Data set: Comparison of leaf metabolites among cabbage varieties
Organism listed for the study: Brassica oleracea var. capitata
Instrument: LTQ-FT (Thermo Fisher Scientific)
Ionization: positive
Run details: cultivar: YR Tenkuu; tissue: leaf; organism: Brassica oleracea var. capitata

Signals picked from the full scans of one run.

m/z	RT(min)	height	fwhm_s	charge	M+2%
380.037	19.67	1.4e4	59	-	-
309.997	19.67	1.2e4	51	-	-
1104.706	19.67	8.8e3	20	-	-
387.128	19.73	1.8e4	13	-	-
339.118	19.73	1.8e4	7	-	-
223.484	19.73	6.8e3	35	-	-
540.928	19.73	6.2e3	20	-	-
308.000	19.76	1.0e4	13	-	-
607.264	19.76	8.3e3	17	-	-
249.206	19.79	1.2e4	10	-	-
379.048	19.79	4.3e3	26	-	-
339.118	19.82	3.4e4	11	-	-
381.035	19.82	2.8e4	22	-	-
930.365	19.82	2.4e4	16	1	-
382.029	19.82	2.0e4	41	-	-
224.185	19.85	1.8e4	11	-	-
223.488	19.89	8.9e3	41	-	-
812.418	19.94	1.2e4	39	-	-
1102.623	19.97	8.4e3	69	-	-
239.212	19.97	8.2e3	34	-	-
811.900	20.01	9.0e3	13	-	-
810.954	20.01	8.9e3	22	-	-
1140.656	20.01	8.6e3	15	-	-
391.284	20.01	7.2e3	22	-	-
540.593	20.01	5.6e3	32	-	-
381.035	20.04	2.3e4	10	-	-
308.000	20.04	1.4e4	22	-	-
818.366	20.04	7.0e3	20	-	-
379.029	20.16	1.6e4	30	-	-
657.266	20.16	7.1e3	19	-	-
378.018	20.16	4.8e3	17	-	-
339.105	20.19	1.7e4	15	-	-
641.270	20.23	1.4e4	69	-	-
249.206	20.23	1.2e4	13	-	-
610.273	20.26	1.7e4	24	-	-
236.177	20.26	6.2e3	19	-	-
611.266	20.26	5.4e3	22	-	-
541.281	20.29	1.7e4	105	-	-
195.087	20.29	1.2e4	38	-	-
198.185	20.33	1.2e4	76	-	-
811.902	20.38	1.0e4	35	-	-
626.277	20.38	5.1e3	19	-	-
539.624	20.41	1.7e4	49	-	-
376.021	20.41	4.5e3	28	-	-
369.118	20.44	3.7e4	8	-	-
531.170	20.44	2.5e4	8	-	-
1140.658	20.44	1.1e4	13	-	-
251.080	20.48	2.6e4	8	-	-
224.185	20.48	1.9e4	30	-	-
772.250	20.48	1.5e4	8	-	-
607.264	20.48	9.8e3	35	-	-
811.439	20.48	6.3e3	25	-	-
235.173	20.48	5.3e3	46	-	-
142.097	20.51	1.2e4	52	-	-
496.105	20.54	3.2e4	11	-	-
455.095	20.54	1.1e4	11	-	-
223.488	20.57	7.2e3	15	-	-
381.026	20.57	5.3e3	22	-	-
267.236	20.62	1.0e4	57	-	-
269.809	20.66	1.2e4	22	-	-
391.284	20.66	9.0e3	28	-	-
359.751	20.69	1.2e4	22	-	-
609.233	20.69	6.7e3	32	-	-
172.133	20.69	6.4e3	42	-	-
1495.822	20.72	1.4e4	109	-	-
612.289	20.72	1.1e4	45	-	-
143.118	20.72	9.6e3	28	-	-
378.018	20.72	4.8e3	21	-	-
382.029	20.76	1.8e4	74	-	-
381.035	20.79	2.4e4	27	-	-
1121.730	20.79	1.1e4	58	-	-
469.339	20.79	7.5e3	42	-	-
269.813	20.84	1.0e4	22	-	-
354.118	20.84	7.9e3	13	-	-
811.877	20.84	7.4e3	18	-	-
1124.597	20.84	5.9e3	13	-	-
143.117	20.84	5.7e3	11	-	-
324.206	20.87	9.0e3	28	-	-
540.946	20.91	3.6e4	113	-	-
610.273	20.94	2.0e4	165	-	-
198.185	20.94	1.2e4	29	-	-
1140.653	20.97	1.2e4	69	-	-
266.228	21.00	9.6e3	52	-	-
540.928	21.03	5.4e3	21	-	-
224.185	21.08	1.6e4	16	-	-
308.000	21.08	1.2e4	36	-	-
834.407	21.08	8.4e3	25	-	-
609.315	21.08	5.0e3	16	-	-
143.118	21.11	8.3e3	20	-	-
611.277	21.11	5.7e3	9	-	-
610.210	21.15	1.3e4	106	-	-
811.903	21.25	1.4e4	50	-	-
1495.815	21.25	1.2e4	27	-	-
391.284	21.30	1.3e4	17	-	-
1118.763	21.30	8.3e3	57	-	-
611.264	21.30	6.4e3	22	-	-
811.876	21.33	8.2e3	9	-	-
469.339	21.33	7.4e3	20	-	-
381.035	21.37	3.0e4	80	-	-
308.000	21.37	1.3e4	20	-	-
195.087	21.37	9.8e3	20	-	-
1104.702	21.37	8.4e3	13	-	-
1102.618	21.40	8.6e3	60	-	-
609.233	21.44	6.6e3	39	-	-
212.118	21.47	2.4e4	15	-	-
612.289	21.47	9.4e3	34	-	-
446.291	21.56	1.7e4	20	-	-
235.173	21.56	5.8e3	17	-	-
224.185	21.59	1.8e4	30	-	-
380.038	21.59	1.4e4	17	-	-
812.420	21.59	1.3e4	83	-	-
727.362	21.59	9.0e3	22	-	-
376.020	21.59	5.2e3	41	-	-
348.164	21.62	1.8e4	8	-	-
199.029	21.62	1.2e4	111	-	-
224.186	21.69	1.4e4	18	-	-
377.032	21.69	1.3e4	123	-	-
198.183	21.69	5.7e3	39	-	-
195.087	21.74	1.1e4	24	-	-
309.997	21.77	1.4e4	15	-	-
308.000	21.80	1.4e4	19	-	-
142.097	21.80	9.2e3	21	-	-
1119.767	21.80	6.1e3	23	-	-
1146.753	21.87	2.5e4	66	-	-
810.954	21.87	8.2e3	131	-	-
223.489	21.87	6.5e3	28	-	-
381.028	21.95	7.9e3	33	-	-
818.368	21.99	4.8e3	17	-	-
469.339	22.02	6.8e3	66	-	-
249.206	22.06	2.0e4	33	-	-
609.315	22.09	4.8e3	13	-	-
308.000	22.13	1.6e4	25	-	-
224.185	22.13	1.6e4	20	-	-
611.299	22.13	5.4e3	13	-	-
382.029	22.18	2.0e4	40	-	-
142.097	22.18	1.3e4	41	-	-
551.852	22.21	1.7e4	165	-	-
380.041	22.21	1.0e4	27	-	-
811.878	22.21	7.5e3	77	-	-
164.020	22.25	1.6e4	10	-	-
810.719	22.25	4.7e3	15	-	-
540.593	22.28	9.5e3	38	-	-
540.938	22.28	7.6e3	13	-	-
378.017	22.28	7.1e3	47	-	-
353.170	22.32	3.3e4	9	-	-
727.363	22.35	8.8e3	24	-	-
382.029	22.40	2.0e4	21	-	-
308.000	22.40	1.2e4	40	-	-
223.490	22.40	8.7e3	31	-	-
697.233	22.47	2.7e4	8	-	-
224.185	22.47	1.7e4	16	-	-
726.359	22.51	2.4e4	34	-	-
541.281	22.51	2.0e4	38	-	-
249.206	22.51	1.6e4	11	-	-
195.087	22.58	1.1e4	28	-	-
235.173	22.58	6.1e3	49	-	-
612.207	22.63	2.2e4	36	-	-
495.114	22.63	1.7e4	40	-	-
493.117	22.63	1.5e4	38	-	-
1118.763	22.63	9.1e3	30	-	-
607.265	22.66	1.3e4	13	-	-
310.065	22.69	1.9e4	8	-	-
310.061	22.69	1.4e4	7	-	-
199.029	22.72	1.0e4	28	-	-
610.305	22.72	9.8e3	111	-	-
224.185	22.74	1.7e4	8	-	-
249.206	22.74	1.6e4	17	-	-
812.420	22.78	1.2e4	10	-	-
235.173	22.78	6.6e3	25	-	-
772.266	22.81	1.8e4	9	-	-
610.295	22.86	1.0e4	14	-	-
609.234	22.86	6.4e3	76	-	-
781.329	22.89	3.1e4	10	-	-
1123.598	22.89	1.3e4	34	-	-
914.349	22.92	1.1e4	11	-	-
540.604	22.92	8.7e3	38	-	-
411.139	22.94	3.4e4	9	-	-
963.461	22.94	2.0e4	7	-	-
628.189	22.94	1.9e4	9	-	-
198.185	22.94	1.5e4	47	-	-
914.316	22.94	1.4e4	14	-	-
500.177	22.94	1.3e4	8	-	-
683.124	22.94	1.3e4	11	-	-
267.236	22.94	8.1e3	18	-	-
323.128	22.97	3.8e4	5	-	-
306.100	22.97	3.1e4	9	-	-
249.206	22.97	1.8e4	14	-	-
1101.736	23.00	5.9e3	18	-	-
225.148	23.05	3.1e4	7	-	-
320.112	23.05	3.0e4	16	-	-
1125.683	23.05	2.6e4	29	-	-
727.259	23.08	2.1e4	12	-	-
494.116	23.11	2.7e4	8	-	-
382.029	23.11	2.0e4	15	-	-
380.022	23.11	2.0e4	520	-	-
1140.653	23.11	1.6e4	26	-	-
324.207	23.11	9.6e3	58	-	-
811.376	23.15	2.3e4	112	-	-
224.185	23.15	1.9e4	19	-	-
142.097	23.15	9.9e3	43	-	-
